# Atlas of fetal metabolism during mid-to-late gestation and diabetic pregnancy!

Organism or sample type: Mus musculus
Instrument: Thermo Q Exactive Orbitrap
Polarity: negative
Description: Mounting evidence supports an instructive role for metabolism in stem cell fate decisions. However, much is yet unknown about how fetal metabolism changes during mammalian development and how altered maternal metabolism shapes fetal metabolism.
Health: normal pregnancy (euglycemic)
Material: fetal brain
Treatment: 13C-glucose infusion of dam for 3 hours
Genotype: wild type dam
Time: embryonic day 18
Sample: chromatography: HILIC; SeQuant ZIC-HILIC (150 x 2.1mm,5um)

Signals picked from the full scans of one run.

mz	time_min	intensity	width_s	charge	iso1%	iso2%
400.7889	16.93	7.4e4	34	-	-	-
602.6740	16.93	6.6e4	41	-	-	-
504.7807	16.93	5.5e4	41	-	-	-
360.8351	16.93	5.4e4	21	-	-	-
466.7602	16.93	5.1e4	21	-	-	-
520.7275	16.93	4.2e4	17	-	-	-
664.6736	16.93	4.1e4	14	-	-	-
220.9729	16.93	3.8e4	27	-	-	-
604.6724	16.93	3.2e4	42	-	-	-
566.7164	16.93	2.7e4	48	-	-	-
626.7180	16.93	2.4e4	42	-	-	-
862.5222	16.93	1.9e4	42	-	-	-
480.7362	16.99	1.9e5	48	-	-	-
116.9536	16.99	1.7e5	17	-	-	-
238.8969	16.99	1.5e5	24	-	-	-
382.8430	16.99	9.7e4	31	-	-	-
580.6925	16.99	9.5e4	45	-	-	-
482.7342	16.99	7.7e4	42	-	-	-
116.9408	16.99	7.4e4	24	-	-	-
542.7367	16.99	6.2e4	48	-	-	-
284.8850	16.99	6.1e4	27	-	-	-
116.9494	16.99	5.6e4	27	-	-	-
159.9641	16.99	4.4e4	27	-	-	-
742.6486	16.99	4.0e4	21	-	-	-
702.6295	16.99	3.7e4	45	-	-	-
182.9960	16.99	3.7e4	34	-	-	-
194.9068	16.99	3.5e4	20	-	-	-
569.7013	16.99	3.5e4	21	-	-	-
236.9578	16.99	3.5e4	21	-	-	-
509.7309	16.99	3.2e4	21	-	-	-
115.0152	16.99	3.1e4	34	-	-	-
604.7366	16.99	3.0e4	42	-	-	-
644.6904	16.99	2.8e4	38	-	-	-
224.8825	16.99	2.8e4	27	-	-	-
620.6462	16.99	2.7e4	45	-	-	-
72.9599	16.99	2.5e4	28	-	-	-
160.9200	16.99	2.2e4	17	-	-	-
95.0035	16.99	2.2e4	156	-	-	-
118.9906	16.99	2.0e4	21	-	-	-
414.7648	17.04	1.8e5	55	-	-	-
496.7102	17.04	1.8e5	55	-	-	-
177.9302	17.04	1.6e5	24	-	-	-
438.7705	17.04	1.6e5	21	-	-	-
115.9741	17.04	1.5e5	31	-	-	-
242.8943	17.04	1.4e5	24	-	-	-
558.7103	17.04	1.1e5	31	-	-	-
256.8693	17.04	9.9e4	24	-	-	-
240.8567	17.04	9.7e4	21	-	-	-
134.9687	17.04	9.5e4	34	-	-	-
422.7967	17.04	9.3e4	27	-	-	-
182.9549	17.04	8.2e4	196	-	-	-
658.6661	17.04	8.2e4	28	1	26	51
360.8609	17.04	7.5e4	24	-	-	-
194.9480	17.04	7.5e4	62	-	-	-
156.9382	17.04	7.3e4	41	-	-	-
498.7085	17.04	7.1e4	55	-	-	-
400.8146	17.04	7.1e4	21	-	-	-
116.9637	17.04	7.0e4	27	-	-	-
285.8532	17.04	6.9e4	20	-	-	-
98.9472	17.04	6.8e4	17	-	-	-
460.7530	17.04	6.4e4	55	-	-	-
416.7628	17.04	6.3e4	35	-	-	-
116.9664	17.04	5.8e4	27	-	-	-
174.9228	17.04	5.3e4	27	-	-	-
618.6480	17.04	5.2e4	45	-	-	-
680.6483	17.04	5.2e4	38	-	-	-
203.9072	17.04	5.1e4	24	-	-	-
202.9169	17.04	5.1e4	52	-	-	-
498.7726	17.04	4.7e4	21	-	-	-
560.7085	17.04	4.3e4	28	-	-	-
202.9004	17.04	4.2e4	27	-	-	-
97.9635	17.04	4.0e4	31	-	-	-
376.8090	17.04	3.7e4	27	-	-	-
516.7187	17.04	3.5e4	28	-	-	-
138.9845	17.04	3.3e4	34	-	-	-
578.6860	17.04	3.2e4	21	-	-	-
566.6966	17.04	3.1e4	14	-	-	-
116.9383	17.04	3.1e4	31	-	-	-
184.8945	17.04	3.0e4	101	-	-	-
280.8494	17.04	2.9e4	21	-	-	-
598.7284	17.04	2.7e4	21	-	-	-
384.8410	17.04	2.7e4	17	-	-	-
222.0198	17.04	2.4e4	27	-	-	-
134.9241	17.04	2.4e4	31	-	-	-
856.5151	17.04	2.3e4	45	-	-	-
179.9283	17.04	2.1e4	17	-	-	-
158.9104	17.04	2.1e4	21	-	-	-
553.7260	17.04	2.1e4	42	-	-	-
501.7437	17.04	2.0e4	31	-	-	-
240.8951	17.04	1.9e4	20	-	-	-
362.7944	17.04	1.6e4	24	-	-	-
220.8509	17.04	1.5e4	14	-	-	-
325.1836	17.04	1.4e4	273	-	-	-
294.8248	17.10	1.9e5	21	-	-	-
116.9443	17.10	1.6e5	27	-	-	-
141.9722	17.10	1.5e5	31	-	-	-
474.7284	17.10	1.3e5	24	-	-	-
536.7280	17.10	1.2e5	24	-	-	-
160.8933	17.10	1.1e5	17	-	-	-
376.7703	17.10	1.1e5	21	-	-	-
520.7545	17.10	1.1e5	48	-	-	-
72.9516	17.10	1.1e5	17	-	-	-
596.6661	17.10	1.0e5	24	-	-	-
182.8966	17.10	1.0e5	72	-	-	-
116.9617	17.10	8.2e4	41	-	-	-
430.7384	17.10	7.6e4	24	-	-	-
198.8289	17.10	7.2e4	21	-	-	-
512.6839	17.10	7.2e4	24	-	-	-
636.6850	17.10	6.9e4	21	-	-	-
232.9043	17.10	6.7e4	31	-	-	-
514.6817	17.10	6.4e4	17	-	-	-
620.7104	17.10	6.4e4	31	-	-	-
159.0051	17.10	5.9e4	34	-	-	-
154.8626	17.10	5.6e4	17	-	-	-
160.9252	17.10	5.6e4	24	-	-	-
301.8273	17.10	5.3e4	17	-	-	-
574.6843	17.10	4.9e4	28	-	-	-
72.9611	17.10	4.9e4	42	-	-	-
198.9137	17.10	4.8e4	17	-	-	-
674.6398	17.10	4.8e4	17	-	-	-
100.9632	17.10	4.7e4	34	-	-	-
538.7265	17.10	4.7e4	24	-	-	-
160.9538	17.10	4.6e4	35	-	-	-
598.6643	17.10	4.6e4	21	-	-	-
476.7263	17.10	4.6e4	24	-	-	-
236.7628	17.10	4.5e4	21	-	-	-
116.9683	17.10	4.3e4	35	-	-	-
72.9742	17.10	4.2e4	27	-	-	-
198.9118	17.10	4.1e4	17	-	-	-
150.9581	17.10	4.0e4	72	-	-	-
634.6211	17.10	3.9e4	24	-	-	-
577.6880	17.10	3.9e4	28	-	-	-
508.7316	17.10	3.7e4	24	-	-	-
130.9738	17.10	3.7e4	31	-	-	-
236.8726	17.10	3.6e4	21	-	-	-
612.6394	17.10	3.6e4	21	-	-	-
517.7176	17.10	3.4e4	14	-	-	-
179.9095	17.10	3.3e4	24	-	-	-
141.9534	17.10	3.3e4	24	-	-	-
220.7979	17.10	3.2e4	27	-	-	-
662.6670	17.10	3.2e4	28	-	-	-
720.6024	17.10	3.1e4	24	-	-	-
627.6661	17.10	3.1e4	14	-	-	-
698.6203	17.10	3.1e4	21	-	-	-
74.9725	17.10	3.0e4	24	-	-	-
609.6875	17.10	3.0e4	17	-	-	-
196.9248	17.10	2.9e4	31	-	-	-
638.6825	17.10	2.9e4	28	-	-	-
576.6820	17.10	2.9e4	17	-	-	-
636.6196	17.10	2.9e4	31	-	-	-
551.7222	17.10	2.7e4	28	-	-	-
432.7360	17.10	2.6e4	24	-	-	-
340.8126	17.10	2.6e4	24	-	-	-
682.6461	17.10	2.6e4	28	-	-	-
150.9456	17.10	2.5e4	31	-	-	-
154.8928	17.10	2.5e4	14	-	-	-
114.9788	17.10	2.4e4	27	-	-	-
139.9302	17.10	2.4e4	31	-	-	-
200.0020	17.10	2.3e4	38	-	-	-
401.7829	17.10	2.3e4	28	-	-	-
138.9221	17.10	2.3e4	34	-	-	-
676.6381	17.10	2.0e4	14	-	-	-
678.6409	17.10	1.7e4	17	-	-	-
650.6786	17.10	1.6e4	38	-	-	-
116.9625	17.16	1.3e5	31	-	-	-
72.9847	17.16	9.1e4	31	-	-	-
161.0017	17.16	8.8e4	31	-	-	-
116.9751	17.16	6.9e4	31	-	-	-
160.9418	17.16	6.5e4	35	-	-	-
160.9551	17.16	6.2e4	28	-	-	-
72.9619	17.16	5.7e4	21	-	-	-
198.9780	17.16	5.3e4	27	-	-	-
522.7526	17.16	4.7e4	35	-	-	-
266.0101	17.16	4.2e4	90	-	-	-
176.9375	17.16	4.1e4	38	-	-	-
154.9650	17.16	3.9e4	24	-	-	-
758.6227	17.16	3.6e4	25	-	-	-
185.0258	17.16	3.4e4	69	-	-	-
718.6033	17.16	3.4e4	38	-	-	-
198.8742	17.16	3.3e4	24	-	-	-
734.5776	17.16	2.9e4	21	-	-	-
392.7833	17.16	2.8e4	21	-	-	-
720.6658	17.16	2.7e4	24	-	-	-
780.6042	17.16	2.6e4	24	-	-	-
198.8321	17.16	2.5e4	24	-	-	-
552.6760	17.16	2.5e4	28	-	-	-
628.6648	17.16	2.4e4	31	-	-	-
140.0179	17.16	2.1e4	21	-	-	-
570.7000	17.16	1.8e4	31	-	-	-
158.9360	17.16	1.7e4	28	-	-	-
160.9633	17.16	1.7e4	28	-	-	-
183.0279	17.21	1.0e5	65	-	-	-
116.9423	17.21	5.2e4	41	-	-	-
72.9523	17.21	5.0e4	27	-	-	-
160.9275	17.21	4.3e4	38	-	-	-
696.6221	17.21	4.1e4	52	-	-	-
536.7021	17.21	3.6e4	42	-	-	-
185.0278	17.21	3.1e4	52	-	-	-
198.9341	17.21	2.9e4	38	-	-	-
550.7230	17.21	2.7e4	38	-	-	-
